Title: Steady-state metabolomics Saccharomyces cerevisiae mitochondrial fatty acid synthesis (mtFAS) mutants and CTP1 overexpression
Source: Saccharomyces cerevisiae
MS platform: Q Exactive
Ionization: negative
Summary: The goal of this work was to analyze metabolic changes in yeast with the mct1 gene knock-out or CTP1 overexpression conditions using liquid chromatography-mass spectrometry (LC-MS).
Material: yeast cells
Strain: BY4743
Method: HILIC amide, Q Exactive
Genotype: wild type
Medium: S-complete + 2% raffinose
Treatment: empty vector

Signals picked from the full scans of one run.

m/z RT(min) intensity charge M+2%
255.055 8.66 2.0e6 - -
145.015 8.70 3.2e6 - -
106.042 8.75 4.3e6 - -
131.047 8.90 1.8e6 1 -
488.178 8.98 2.4e6 1 -
73.032 9.13 2.2e6 - -
219.992 9.16 2.7e6 - -
73.032 9.19 3.3e6 - -
99.009 9.20 5.1e6 - -
255.110 9.21 1.5e6 - -
361.089 9.27 2.0e6 - -
334.070 9.28 1.8e6 1 -
106.041 9.33 9.0e6 1 -
73.032 9.34 3.9e6 - -
99.009 9.34 6.6e6 1 -
118.023 9.35 4.0e6 - -
73.032 9.36 4.5e6 - -
73.032 9.37 4.4e6 - -
73.032 9.44 3.8e6 - -
73.032 9.45 3.8e6 - -
73.032 9.47 3.0e6 - -
331.128 9.54 1.9e6 - -
586.096 9.55 8.0e6 1 -
358.147 9.55 2.1e6 1 -
88.043 9.55 1.8e6 - -
106.041 9.56 5.3e6 1 -
118.023 9.58 3.0e6 - -
118.023 9.62 3.2e6 1 -
187.115 9.66 2.2e6 - -
117.022 9.69 2.2e6 - -
175.072 9.69 1.4e6 - -
189.060 9.72 1.9e6 1 -
145.099 9.72 1.8e6 - -
106.041 9.74 5.6e6 1 2
170.046 9.74 3.1e6 - -
128.036 9.74 5.9e6 1 -
144.067 9.75 1.9e6 1 -
116.036 9.76 1.9e6 1 -
89.044 9.79 2.7e6 - -
178.051 9.82 3.9e6 - -
73.029 9.83 6.6e6 - -
307.123 9.85 3.3e6 - -
334.070 9.86 3.8e6 - -
361.089 9.89 3.3e6 1 -
118.055 9.91 2.7e6 - -
106.041 9.94 4.4e6 1 -
417.152 9.95 4.3e6 1 4
72.012 9.95 1.5e6 - -
130.088 9.96 5.3e6 - -
74.027 9.96 3.0e6 - -
72.009 9.97 1.1e7 - -
134.865 9.97 1.5e6 - -
106.041 9.98 3.9e6 1 -
132.868 9.98 2.6e6 - -
118.048 10.01 1.8e6 - -
118.047 10.01 1.5e6 - -
147.030 10.02 9.2e6 1 -
542.221 10.02 1.9e6 - -
115.921 10.03 5.1e6 - -
129.020 10.03 8.3e6 - -
118.048 10.03 1.7e6 - -
106.041 10.04 2.0e6 - -
293.029 10.06 9.1e6 - -
203.029 10.06 3.0e6 - -
245.095 10.06 1.4e6 1 -
412.087 10.06 8.6e6 1 38
295.024 10.06 3.4e6 1 16
88.041 10.07 1.1e7 - -
275.065 10.07 3.6e6 - -
486.158 10.07 7.3e6 - -
155.976 10.07 1.8e6 - -
130.088 10.08 5.8e6 - -
118.048 10.08 2.0e6 - -
117.020 10.09 4.9e6 - -
543.205 10.09 2.3e6 1 -
72.011 10.10 1.9e6 - -
758.047 10.10 1.6e6 - -
106.041 10.12 7.9e6 - -
487.142 10.12 3.7e6 1 -
275.089 10.12 3.4e6 - -
174.041 10.12 1.6e6 - -
460.123 10.12 1.5e6 - -
130.088 10.13 5.7e6 - -
459.139 10.13 2.3e6 - -
106.041 10.18 4.8e6 - -
146.966 10.22 1.6e6 - -
88.041 10.23 5.5e6 - -
106.041 10.25 4.8e6 1 -
74.027 10.30 2.6e6 - -
277.997 10.31 1.5e6 1 -
115.921 10.33 3.4e6 - -
134.895 10.33 7.1e6 - -
136.892 10.33 2.3e6 - -
118.054 10.39 2.7e6 - -
75.028 10.39 1.7e6 - -
130.051 10.42 4.4e6 1 -
155.047 10.42 1.7e6 - -
249.003 10.43 2.1e6 - -
386.094 10.44 1.7e6 - -
176.065 10.45 2.2e6 - -
